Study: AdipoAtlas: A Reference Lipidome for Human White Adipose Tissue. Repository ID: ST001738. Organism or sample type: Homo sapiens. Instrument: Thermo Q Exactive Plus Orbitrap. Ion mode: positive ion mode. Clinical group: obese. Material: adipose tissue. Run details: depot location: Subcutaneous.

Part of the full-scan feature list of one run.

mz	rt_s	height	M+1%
159.011	2726	1.9e6	-
146.980	2727	1.1e7	5
105.954	2727	2.9e6	3
199.189	2727	1.9e6	-
158.027	2727	2.8e7	-
214.084	2727	2.4e6	-
105.954	2728	2.8e6	-
145.017	2729	2.6e6	-
159.011	2729	2.5e6	-
100.076	2730	4.4e6	-
164.013	2731	3.2e6	-
159.011	2733	2.6e6	-
217.089	2733	1.9e6	-
144.982	2734	2.5e7	-
103.956	2734	6.0e6	-
164.013	2735	3.1e6	-
105.954	2735	3.0e6	-
158.027	2736	2.8e7	7
141.001	2737	8.3e6	-
103.956	2737	5.8e6	-
226.952	2738	4.1e6	-
214.084	2738	2.5e6	-
125.987	2738	1.9e6	-
158.027	2739	2.7e7	-
144.982	2739	2.5e7	-
146.980	2739	1.2e7	-
164.013	2739	2.4e6	-
102.128	2740	1.1e8	0
164.013	2741	3.0e6	-
144.982	2741	2.4e7	-
103.956	2741	6.1e6	-
158.027	2742	2.7e7	-
141.001	2742	8.0e6	9
214.095	2742	2.3e6	11
159.011	2742	2.7e6	-
164.013	2743	3.5e6	-
145.017	2743	2.5e6	-
159.011	2744	2.7e6	-
164.013	2745	3.6e6	-
159.031	2745	2.0e6	-
144.982	2746	2.5e7	-
214.085	2746	2.6e6	-
125.987	2746	1.9e6	-
158.027	2747	2.8e7	-
105.954	2747	3.0e6	3
226.952	2749	3.9e6	-
159.011	2749	2.1e6	-
214.085	2751	2.3e6	-
144.982	2751	2.6e7	-
158.027	2752	2.7e7	-
141.001	2752	8.6e6	-
103.956	2752	6.6e6	-
125.987	2752	2.1e6	-
146.980	2752	1.1e7	-
105.954	2752	3.0e6	-
164.013	2753	3.3e6	-
145.017	2753	2.6e6	-
159.011	2754	2.5e6	-
146.980	2755	1.0e7	-
226.952	2755	3.9e6	-
214.095	2755	2.2e6	-
158.027	2757	2.7e7	7
146.980	2757	1.1e7	-
103.956	2757	6.1e6	-
159.011	2759	2.1e6	-
158.027	2761	2.7e7	-
164.013	2762	2.9e6	-
214.085	2762	2.2e6	-
159.011	2763	2.7e6	-
145.017	2763	2.4e6	-
149.024	2764	3.4e6	-
158.027	2764	2.7e7	-
102.128	2766	1.1e8	-
103.956	2767	6.5e6	-
177.055	2767	2.5e6	-
141.001	2767	8.6e6	-
105.954	2767	3.1e6	-
214.084	2767	2.5e6	-
158.027	2768	2.7e7	-
149.023	2769	3.3e6	-
159.011	2770	2.4e6	-
226.952	2771	4.0e6	-
103.956	2771	6.6e6	-
105.954	2771	3.1e6	-
144.982	2773	2.5e7	5
164.013	2773	3.4e6	-
214.095	2774	2.4e6	11
102.128	2775	1.1e8	0
103.956	2776	6.3e6	-
159.011	2777	2.6e6	-
149.023	2778	3.4e6	-
214.084	2778	2.3e6	-
103.956	2778	6.4e6	-
141.001	2779	8.8e6	-
105.954	2779	3.0e6	-
146.980	2780	1.2e7	-
141.001	2781	8.6e6	-
145.017	2781	2.4e6	-
214.095	2781	2.0e6	-
125.987	2781	2.0e6	-
